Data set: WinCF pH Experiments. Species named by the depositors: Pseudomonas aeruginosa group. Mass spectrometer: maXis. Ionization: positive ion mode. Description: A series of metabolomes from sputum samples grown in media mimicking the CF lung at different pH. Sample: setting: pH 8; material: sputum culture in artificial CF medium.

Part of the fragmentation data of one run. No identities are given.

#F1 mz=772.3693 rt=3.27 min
mz,intensity
772.3689,100
358.1961,24
601.7480,15
697.8309,15
565.8077,13
665.6589,13
207.1096,13
311.1730,13
537.5582,13
608.0106,13
636.1449,12
587.9792,12
647.6729,11
415.1783,11
647.3289,11
759.3387,11
604.9462,11
626.7740,11
643.8742,11
288.1565,11
435.0135,10
659.1666,10
708.5524,10
741.3701,10
155.0765,10
359.1973,10
633.7206,10
709.9871,10

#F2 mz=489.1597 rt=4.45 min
mz,intensity
189.0212,100
207.0315,51
225.0420,44
339.0895,29
340.0833,22
471.2839,17
349.9882,17
131.0187,15
223.0064,15
323.1350,15
277.1028,14
348.2166,14
161.0924,14
145.0336,14
248.0874,14
270.1811,13
413.2655,13
84.0478,13
311.1877,12
121.0321,12
321.1656,12
195.0387,12
217.1968,12
469.0641,12
470.2735,12
212.1060,11
318.0383,11
243.0443,11

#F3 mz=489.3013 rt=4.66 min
mz,intensity
486.2811,100
414.2785,98
96.0420,92
196.9842,86
255.0522,79
413.2722,77
290.1753,75
112.0340,70
175.1127,68
255.1982,68
241.0960,66
377.1370,65
379.9215,62
113.0653,59
195.0610,59
292.0339,58
293.1798,58
177.1334,57
402.2677,57
133.0861,56
164.9195,56
323.1460,56
172.0720,55
353.2275,55
437.1816,55
434.2439,54
277.9408,53
321.2549,53

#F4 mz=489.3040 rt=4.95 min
mz,intensity
413.2715,100
489.3006,68
317.0111,60
120.0740,50
346.9379,50
470.2809,49
430.2224,47
215.0663,46
325.0638,44
138.0364,43
246.9709,41
249.1436,41
180.8962,40
228.1564,39
452.2650,39
213.1640,38
225.0832,38
318.1730,37
319.1950,37
148.9814,36
242.8893,36
307.0183,36
472.3374,36
309.1501,35
391.3191,35
399.0444,35
414.2695,35
487.1402,35

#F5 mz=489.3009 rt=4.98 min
mz,intensity
489.3005,100
244.9849,29
414.2885,28
397.0099,27
390.9810,26
368.2643,25
277.1193,24
308.1199,24
214.9759,24
413.2574,24
413.2725,23
119.0849,23
285.1113,22
428.2168,22
125.0184,22
452.3776,22
193.0090,21
345.0448,21
218.8668,20
247.1240,20
441.1803,20
469.3051,20
429.2004,20
470.2899,20
408.2739,19
279.1249,18
253.0906,18
373.1901,18

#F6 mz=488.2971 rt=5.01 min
mz,intensity
488.2937,100
298.3309,12
389.2884,11
324.0894,11
151.0752,11
357.0365,11
211.1428,10
297.1441,10
458.2475,10
354.9250,10
387.2047,10
161.0922,10
431.2781,10
209.1200,9
238.0127,9
244.0491,9
252.1551,9
271.0211,9
350.9441,9
471.2859,9
245.0967,9
269.1264,9
426.1826,9
114.0501,9
125.1072,9
411.2793,9
470.1965,9
244.1733,8

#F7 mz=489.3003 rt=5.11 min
mz,intensity
489.3035,100
471.2913,42
413.2642,39
245.2398,33
414.2734,27
470.2884,26
177.1304,25
98.9744,25
188.1080,22
261.1094,22
212.9258,22
224.1474,22
255.0865,22
268.2043,22
146.0574,21
286.1356,21
415.1381,21
267.0563,20
276.9634,20
327.0484,19
287.1519,19
431.2780,19
451.2320,19
381.2003,18
151.1436,18
309.1043,18
452.2755,18
331.2136,17

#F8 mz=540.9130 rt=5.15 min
mz,intensity
381.0296,100
354.9454,87
379.0333,86
352.9463,77
540.9142,70
210.0657,50
382.0366,33
152.9989,29
380.0356,28
538.9133,28
355.9485,24
200.9504,19
353.9503,17
211.0644,13
226.0636,13
299.1044,11
202.9480,11
442.9229,11
444.9284,10
460.9537,10
182.0694,10
459.9433,10
146.9044,9
154.0683,9
209.0569,9
204.0431,9
234.9235,9
142.9202,8

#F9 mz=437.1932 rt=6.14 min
mz,intensity
437.1923,100
303.1183,11
182.0775,11
140.0663,11
184.0705,11
91.0559,10
142.0779,10
152.0542,10
254.0813,10
104.9943,10
193.0946,10
116.9642,10
105.0676,10
196.0253,10
215.1012,10
278.9688,10
201.1628,9
151.0778,9
417.2879,9
334.9288,9
169.8055,8
229.0459,8
297.1341,8
183.0041,8
407.1740,8
216.8716,8
133.1020,8
282.2253,8

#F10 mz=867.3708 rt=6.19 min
mz,intensity
453.1677,100
454.1703,32
455.1696,23
437.1866,20
438.1938,7
456.1565,6
335.1616,5
749.3759,5
441.9737,4
273.0671,4
376.8006,4
417.2228,4
605.5541,4
631.5815,4
209.0798,4
537.1672,4
467.3304,4
259.9545,4
456.7256,4
562.3243,4
359.1808,4
338.9021,4
199.1436,4
313.2689,4
369.4094,4
296.8531,3
426.3962,3
475.2751,3

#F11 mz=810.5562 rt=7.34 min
mz,intensity
184.0724,100
133.0851,17
793.5146,15
317.2423,14
177.1093,14
291.2729,13
86.0939,13
165.0905,13
211.1256,13
546.3481,12
810.5531,11
270.8315,11
222.1313,11
291.2345,10
221.1340,10
574.1704,10
750.5026,10
247.2038,10
316.9825,10
323.2562,9
551.5441,9
273.2215,9
374.9276,9
433.2413,9
88.0452,9
89.0553,9
131.0641,9
515.4700,9

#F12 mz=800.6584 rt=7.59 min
mz,intensity
184.0727,100
264.2652,33
620.6012,20
661.6083,19
265.2668,16
602.5891,14
185.0778,14
603.5796,14
252.2613,12
604.6002,11
282.2758,9
490.3224,9
301.1329,9
305.1754,9
482.4139,8
514.9973,8
108.0430,8
126.0519,8
158.8399,8
225.0178,8
276.2698,8
327.2325,8
186.1235,7
247.2430,7
352.7309,7
242.9360,7
660.5983,7
257.0944,7

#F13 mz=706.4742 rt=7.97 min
mz,intensity
184.0715,100
377.3375,22
376.3067,21
706.4828,20
376.3333,19
177.1086,17
605.5539,16
117.0933,15
333.2504,15
86.0921,14
363.1440,14
351.2657,14
181.0598,14
621.4271,13
149.1271,12
391.3743,12
137.1318,12
339.2758,12
317.1811,12
185.0726,12
111.1206,11
121.0978,11
294.2766,11
313.2671,11
125.0073,11
179.1763,11
290.1108,11
358.3077,10

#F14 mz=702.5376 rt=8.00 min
mz,intensity
184.0748,100
376.3198,56
605.5461,35
347.2606,35
377.2640,31
349.2327,24
125.0028,20
626.5215,19
204.0830,17
257.1547,17
168.0693,16
185.0812,16
89.0573,16
659.2839,16
336.2034,16
321.1798,15
373.2439,15
416.2289,15
153.9451,15
391.2972,15
350.2661,14
368.4169,14
405.2911,14
107.0843,14
377.3191,14
151.1609,14
268.2730,14
271.1229,14

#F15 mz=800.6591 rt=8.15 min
mz,intensity
184.0723,100
264.2677,22
620.5927,16
602.5804,10
265.2740,7
603.6028,6
661.6116,6
621.6010,5
782.6523,5
265.3083,4
185.0780,4
181.0943,4
590.5892,4
783.6600,4
118.0847,4
409.2901,4
227.0525,4
622.6077,4
383.2367,3
706.6387,3
140.0685,3
245.2460,3
90.0051,3
250.2527,3
369.3556,3
660.5970,3
135.1161,3
476.3804,3

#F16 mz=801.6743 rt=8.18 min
mz,intensity
184.0731,100
264.2675,32
602.5870,17
620.5938,15
783.6545,8
801.6751,7
590.5892,7
782.6536,7
603.5877,7
185.0727,6
532.3221,5
135.1301,4
370.3956,4
356.3488,4
357.3484,4
604.5920,4
335.2161,4
166.0625,4
661.6019,4
122.1038,4
265.2684,4
282.2753,4
402.0318,4
580.3313,4
235.1906,4
703.6735,4
364.2543,3
184.1112,3

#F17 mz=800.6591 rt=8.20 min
mz,intensity
184.0724,100
264.2668,19
620.5939,18
602.5829,12
185.0758,9
590.5855,8
782.6498,8
265.2699,7
252.2664,7
282.2762,7
356.3580,6
604.5983,5
661.6118,5
603.5878,5
253.2718,5
185.1345,4
605.6019,4
533.4279,4
492.9570,4
282.3136,4
164.0118,4
118.0804,4
296.7262,4
338.3456,4
374.3734,4
133.0812,4
283.2801,4
125.0938,4

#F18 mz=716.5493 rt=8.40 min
mz,intensity
184.0720,100
577.5154,21
578.5241,12
378.3492,11
513.3282,8
374.2953,7
576.5436,7
265.2494,7
337.1732,7
605.5333,7
197.2229,7
361.2103,7
387.2162,7
391.3304,7
89.0553,7
441.2424,7
132.1038,6
373.2395,6
474.3304,6
194.0652,6
340.0519,6
390.2906,6
423.2943,6
566.3377,6
185.0777,6
247.1549,6
305.2406,6
308.2963,6

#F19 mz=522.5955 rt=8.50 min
mz,intensity
522.5942,100
384.3539,43
383.3544,36
351.2610,22
310.9526,22
490.9424,21
353.3708,21
184.0705,20
207.1528,18
424.3218,18
422.3178,18
300.1674,17
270.3182,17
271.2930,16
427.2340,16
284.3129,16
390.3758,16
371.2494,15
376.2876,15
96.0770,14
98.9784,14
216.0614,14
228.1983,14
250.2146,14
352.3526,14
140.0686,14
183.1278,14
205.0297,14

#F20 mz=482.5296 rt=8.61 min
mz,intensity
482.5273,100
254.2840,22
480.5490,21
215.0428,20
134.1060,18
226.2517,16
157.1056,16
359.2975,16
319.2856,15
296.3257,15
322.0421,15
371.3181,15
151.0654,14
109.0992,14
364.3111,14
157.1430,14
329.3243,14
427.2173,14
180.0499,14
251.1902,14
184.0731,13
464.5228,13
228.2643,13
275.2393,13
169.0945,13
327.1887,13
480.2280,13
271.0277,12

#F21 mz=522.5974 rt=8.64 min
mz,intensity
522.5960,100
170.1166,15
270.3111,13
109.1014,9
136.0607,9
255.1853,9
268.2979,9
320.1476,8
155.8576,8
151.0730,8
127.1680,8
263.2405,8
240.2663,7
248.0937,7
123.1137,7
159.1456,7
340.2944,7
185.0726,7
149.0227,7
184.0754,7
301.0154,7
139.1058,6
233.1224,6
309.1642,6
155.0793,6
383.3575,6
193.1223,6
198.1743,6

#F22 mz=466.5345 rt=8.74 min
mz,intensity
466.5347,100
464.3559,25
163.9966,14
319.2622,13
239.1488,12
155.0172,12
173.0195,12
251.1209,12
383.2953,12
270.3180,11
424.6861,11
121.0670,11
287.6946,11
386.3798,11
264.1279,10
350.3821,10
129.1233,10
333.2754,10
419.2756,10
139.0260,10
448.3191,10
449.2328,10
86.0957,10
243.2765,10
429.2577,10
451.4391,10
184.0718,9
425.3213,9

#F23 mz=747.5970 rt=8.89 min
mz,intensity
184.0721,100
605.5479,14
606.5541,13
603.5292,10
185.0767,6
747.6038,5
186.0770,4
343.3148,3
391.2775,3
366.2943,3
607.5475,3
54.9311,3
267.2545,3
558.3713,3
729.5932,2
104.0998,2
339.2910,2
408.3055,2
96.8794,2
215.1360,2
483.5268,2
604.5455,2
426.2071,2
479.3832,2
604.5836,2
651.2346,2
151.1118,2
249.2029,2

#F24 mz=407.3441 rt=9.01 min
mz,intensity
407.3412,100
405.2704,23
184.0742,17
405.2928,14
264.2721,14
125.0008,14
277.2191,14
87.9093,11
149.0982,11
120.0815,11
366.3906,10
205.0444,10
109.1161,10
133.1023,10
185.0779,10
405.2859,10
191.0728,9
252.2758,9
222.1378,9
265.1764,9
82.0660,9
135.1281,9
221.1671,8
225.1820,8
137.0040,8
267.1644,8
297.1416,8
307.2523,8

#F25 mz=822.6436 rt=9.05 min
mz,intensity
184.0735,100
185.0741,38
822.6450,30
186.0785,11
222.1852,9
820.6839,9
433.3276,9
489.3065,8
495.5689,8
526.0452,8
683.6339,7
293.2090,7
819.6939,7
267.1546,7
522.8086,7
250.1855,6
820.6315,6
121.0980,6
319.2169,6
333.2618,6
146.9771,6
275.1280,6
313.1620,6
539.3683,6
95.0705,6
104.1042,6
266.2781,6
283.9986,6

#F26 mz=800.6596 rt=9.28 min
mz,intensity
184.0730,100
264.2682,47
602.5861,26
620.5972,18
265.2749,15
252.2716,11
603.5904,10
604.5950,10
590.5827,9
185.0755,8
591.5925,7
782.6470,6
621.6051,6
184.1111,6
135.1140,5
494.5683,5
282.2762,5
784.6439,5
662.6213,4
622.6068,4
356.3497,4
247.2418,4
660.5946,4
266.2809,4
166.0857,3
605.5953,3
334.2417,3
338.3413,3

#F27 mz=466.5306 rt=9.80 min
mz,intensity
466.5303,100
242.2830,13
243.2468,8
377.2947,6
405.2866,6
378.3024,6
242.2452,5
256.2579,5
423.2967,5
86.0956,4
424.3018,4
298.3099,4
207.2068,4
214.2144,4
244.2724,4
177.1355,4
171.9384,4
97.1025,4
403.3837,3
160.1171,3
85.1025,3
382.4079,3
109.0949,3
131.1140,3
228.2277,3
326.3366,3
147.1138,3
125.0914,3

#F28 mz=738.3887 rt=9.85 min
mz,intensity
184.0722,100
621.3120,26
118.0841,26
185.0769,24
622.3094,24
565.2434,16
453.1210,12
509.1839,11
186.0759,9
124.9970,9
279.1125,9
735.5013,8
734.5656,8
335.1768,8
347.2970,8
115.0842,7
124.0843,7
623.3142,7
482.5295,7
510.5612,7
215.1391,6
735.5787,6
566.2520,6
180.1834,6
367.3492,6
453.7567,6
118.0588,6
563.5412,6

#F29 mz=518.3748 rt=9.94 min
mz,intensity
361.1912,100
417.2545,51
270.3108,27
305.1289,25
362.1884,24
515.4002,22
473.3191,20
418.2578,15
149.0196,15
475.3362,13
181.1244,13
109.1035,12
195.1248,12
430.3545,12
166.0976,12
145.0996,12
270.2809,12
470.3998,12
250.1519,11
291.1986,11
199.0063,11
141.0633,11
350.3342,11
93.0711,10
97.1027,10
132.0995,10
139.0214,10
177.1254,10

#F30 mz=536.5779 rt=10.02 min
mz,intensity
536.5803,100
282.3120,34
492.5538,32
264.2687,26
282.2774,23
256.2648,21
161.1355,18
480.1680,17
125.0807,16
109.1015,16
476.2601,15
138.0622,14
408.7805,14
101.0940,14
440.2877,14
133.0999,14
271.2770,14
254.2822,14
199.1719,13
382.3392,13
101.0680,13
267.2291,13
286.3040,13
493.5540,13
200.2338,13
437.3313,13
491.4039,13
104.0981,12

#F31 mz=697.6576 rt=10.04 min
mz,intensity
360.3223,100
361.3257,21
356.3466,19
361.2679,18
346.3278,16
347.2125,15
363.2845,14
413.3833,14
124.0924,13
694.6232,13
101.0721,12
249.2664,12
132.1019,11
116.0696,11
421.2571,11
454.5078,11
135.1135,11
333.2798,11
638.4504,11
173.0905,11
364.3120,11
293.3061,11
224.1063,10
89.0630,10
263.0828,10
410.3617,10
695.6353,10
142.1492,10

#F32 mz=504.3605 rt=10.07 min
mz,intensity
97.1086,100
433.2527,97
127.0917,96
270.3135,94
466.4972,90
185.1050,89
183.1413,87
98.9903,85
120.0783,82
489.4331,79
232.1400,75
501.3459,75
107.0904,74
109.0723,74
137.0573,74
139.0730,74
170.1062,74
197.1905,74
198.2191,74
119.0849,71
502.3986,71
463.5054,70
179.1417,69
268.1558,69
275.2726,69
279.2279,69
439.4452,69
496.1050,69

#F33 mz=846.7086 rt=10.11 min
mz,intensity
184.0735,100
185.0767,20
494.5699,13
577.5192,9
510.5576,9
508.5376,9
843.6902,8
522.6020,7
666.6414,6
508.5916,6
237.2196,6
495.5891,6
603.5419,6
454.4968,5
846.7133,5
473.3711,5
551.5016,5
605.5534,5
153.8639,5
184.1275,5
410.2972,5
606.5396,5
843.5173,5
578.5620,5
389.3363,4
437.3355,4
595.4711,4
684.6589,4

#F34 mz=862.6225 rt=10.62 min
mz,intensity
520.5085,100
184.0719,76
494.5610,75
283.9949,48
264.2676,41
495.5667,39
521.5192,39
502.4926,37
603.5325,36
490.1462,31
577.5328,28
265.2650,25
860.7167,22
511.5685,21
844.6237,20
185.0726,20
558.4337,20
578.5316,19
860.6337,19
510.5567,19
151.1439,18
95.0840,17
94.0614,17
315.2159,16
332.2643,16
387.2132,16
397.2956,16
522.5883,16

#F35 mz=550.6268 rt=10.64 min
mz,intensity
550.6266,100
254.2857,19
264.2638,15
284.2963,15
492.5487,14
256.2671,12
282.3177,11
189.1594,10
268.2958,10
97.1203,10
266.2873,10
422.4814,10
82.0641,9
228.1053,9
464.5187,9
497.2789,9
111.0765,9
147.1166,9
109.0681,9
142.1087,9
283.2670,9
508.5485,9
292.3054,8
412.3770,8
177.1677,8
271.3160,8
298.3401,8
81.0713,8

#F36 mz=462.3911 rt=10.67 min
mz,intensity
420.3424,100
151.1146,80
287.1492,72
95.0801,58
234.1404,55
309.1854,55
404.3435,55
147.1167,54
95.0472,50
377.3686,50
132.0950,49
151.0779,49
275.1112,49
125.0963,48
137.1295,48
190.1368,48
164.0962,47
242.2858,47
149.0155,45
309.2832,45
183.1334,44
143.0821,44
277.1791,44
295.1299,43
363.3039,43
401.3393,43
441.4355,43
253.1920,42

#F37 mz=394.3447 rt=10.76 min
mz,intensity
394.3455,100
134.0939,25
323.2572,17
86.0967,15
130.0646,15
177.1224,15
135.0987,14
183.1007,13
105.0716,13
106.0666,13
124.0909,12
231.1232,12
295.1668,12
173.0979,11
285.2183,11
180.0712,11
107.0944,10
149.0273,10
390.2105,10
135.1230,10
151.1472,10
184.1054,10
195.1467,10
239.2286,10
125.9981,9
151.0996,9
306.6836,9
166.1674,9

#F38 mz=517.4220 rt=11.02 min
mz,intensity
517.4244,100
124.0859,99
514.5346,91
515.5313,75
163.1475,64
515.3995,60
471.4279,45
107.0842,44
473.2274,42
257.2214,41
93.0690,40
515.3618,39
285.1850,38
399.2586,38
498.3608,38
249.1435,36
219.1079,35
473.3961,35
123.0788,35
472.4537,35
291.1577,34
472.4235,34
161.0898,34
189.0800,34
207.1184,34
495.8257,33
177.1279,32
429.3690,31

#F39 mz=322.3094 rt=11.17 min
mz,intensity
322.3100,100
97.0523,31
94.0729,16
105.0677,16
280.2520,15
172.0465,15
151.0412,15
178.0579,14
106.0705,14
186.1423,14
161.0950,13
166.1370,13
110.0586,13
164.1089,12
102.8887,12
320.1619,12
275.2430,12
93.0653,11
230.0943,11
195.1581,10
118.0892,10
205.1551,10
149.1295,9
238.1082,9
173.0564,9
304.1482,9
107.0823,9
152.1156,9

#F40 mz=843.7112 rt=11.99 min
mz,intensity
184.0739,100
264.2678,53
644.6323,33
663.6519,24
536.5875,19
662.6501,19
632.6261,17
282.2804,16
185.0803,15
398.3995,14
826.6910,14
645.6400,14
824.6862,13
510.5531,13
417.1209,13
127.0400,12
643.4457,12
145.0454,12
164.1111,12
842.0756,12
311.2924,12
132.0992,11
205.0437,11
661.6534,11
786.6116,11
179.1547,11
493.1642,11
59.9808,11

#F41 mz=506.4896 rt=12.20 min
mz,intensity
254.2839,100
504.5117,100
282.3122,80
492.5550,77
461.4442,47
270.3105,36
465.3090,35
251.2566,34
83.0829,33
258.2778,31
101.0690,29
97.0988,28
98.0689,28
324.3547,27
309.2865,27
361.2070,27
504.4503,26
286.7416,26
229.1213,25
351.3282,25
127.1074,24
211.0812,24
268.2679,24
109.0993,24
427.7028,24
161.1353,23
139.1011,23
264.2639,23

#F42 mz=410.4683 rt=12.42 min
mz,intensity
410.4659,100
375.2986,14
135.1107,11
153.0869,11
312.1855,11
242.2830,10
173.1256,10
130.1591,10
214.2638,10
318.1458,10
350.3055,9
101.0692,9
201.1586,9
148.0235,9
187.1158,9
121.0947,9
408.1665,9
106.0636,8
365.3378,8
151.1133,8
161.1291,8
265.1319,8
195.1205,8
307.1693,8
342.3153,8
408.1986,8
213.2205,7
326.3422,7

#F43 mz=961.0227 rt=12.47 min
mz,intensity
480.5143,100
481.5151,45
482.5236,21
483.5285,8
603.5261,6
339.2913,6
480.5750,5
465.4338,5
166.1013,5
246.1628,4
427.3087,4
125.0674,4
103.1228,4
265.2604,4
451.9639,4
480.5878,4
604.5250,4
958.5264,4
313.2694,3
666.5178,3
173.1506,3
338.1237,3
599.5235,3
919.4772,3
957.6215,3
958.3295,3
454.5115,3
511.6061,3

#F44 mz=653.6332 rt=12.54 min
mz,intensity
264.2680,100
282.2796,37
265.2701,37
252.2682,29
616.5977,18
536.5723,16
632.6328,11
212.2419,8
292.2958,8
283.2830,7
636.6268,7
101.0718,6
266.2736,6
282.3173,6
509.5387,6
651.6345,6
653.6284,6
634.6270,5
176.1239,5
269.3105,5
273.2674,5
650.6514,5
107.0841,5
482.5340,5
173.1057,5
329.3243,5
153.1591,5
577.3659,5

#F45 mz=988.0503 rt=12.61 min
mz,intensity
480.5152,100
508.5439,99
509.5470,65
481.5159,46
482.5206,33
227.1993,15
510.5638,15
810.6670,12
853.6940,11
244.1671,11
507.5797,11
537.6008,10
490.1276,10
538.6099,10
508.4355,10
355.0823,9
453.3162,9
447.2253,9
491.1403,9
284.2725,8
323.3097,8
415.4541,8
531.1210,8
536.5853,8
455.4922,8
617.2313,8
749.5224,8
984.8333,8

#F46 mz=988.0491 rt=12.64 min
mz,intensity
508.5448,100
480.5123,95
509.5451,58
481.5148,42
482.5258,31
132.0983,14
510.5528,12
85.1024,10
650.6353,10
579.5200,10
511.5661,9
486.8714,9
680.6405,9
510.6245,9
312.9883,8
101.0677,8
732.6758,8
310.3073,8
455.5105,8
279.2238,8
810.6704,7
252.2684,7
522.6018,7
663.4089,7
496.5732,7
509.4304,7
840.7025,7
983.8092,7

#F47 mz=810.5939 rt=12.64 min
mz,intensity
184.0726,100
146.9807,77
810.5926,44
264.2650,44
808.5748,43
626.5255,41
603.5449,32
749.4990,31
333.2386,30
616.5914,29
750.5078,29
274.2274,24
750.5742,24
606.5554,23
303.2397,22
807.7134,22
625.5195,22
305.2403,20
481.5075,20
712.6269,20
808.7283,19
122.9706,19
523.5969,19
509.5380,19
776.7573,18
807.4476,18
660.5347,18
136.9894,18

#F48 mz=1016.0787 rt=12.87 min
mz,intensity
508.5432,100
509.5497,58
510.5548,21
511.5630,6
881.7660,6
480.5151,5
510.1398,5
367.1010,5
113.0586,5
506.7825,4
507.7352,4
143.0817,4
502.4957,4
1013.7844,4
893.6968,4
109.0368,4
508.1214,4
198.0676,3
996.8023,3
882.8668,3
1012.6930,3
879.7717,3
882.7603,3
391.1690,3
482.5609,3
883.7826,3
1000.8733,3
516.5035,3

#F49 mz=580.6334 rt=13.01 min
mz,intensity
264.2684,100
282.3160,32
284.2925,31
492.5450,28
520.5197,24
537.5750,23
311.2890,23
580.6395,22
282.2789,22
265.2735,21
283.3186,20
254.2785,20
536.5853,19
97.1016,17
211.2017,17
522.6029,16
503.1869,16
257.2850,15
270.3131,15
252.2634,14
166.1393,14
239.0872,14
563.5999,14
89.0609,14
101.0658,13
337.2644,13
562.5897,13
107.0841,13

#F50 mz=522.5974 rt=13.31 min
mz,intensity
522.5955,100
194.0405,13
316.9969,12
270.3209,12
294.9897,12
520.5376,12
172.0040,12
403.1889,12
83.0829,11
352.1931,11
264.9591,11
280.8212,11
230.1394,11
184.0760,11
446.7342,11
358.8233,10
334.9362,10
274.8308,10
319.8986,10
479.2315,10
211.0305,10
238.9093,10
258.0001,10
425.3914,10
468.2078,10
249.1123,9
434.9066,9
300.9326,9
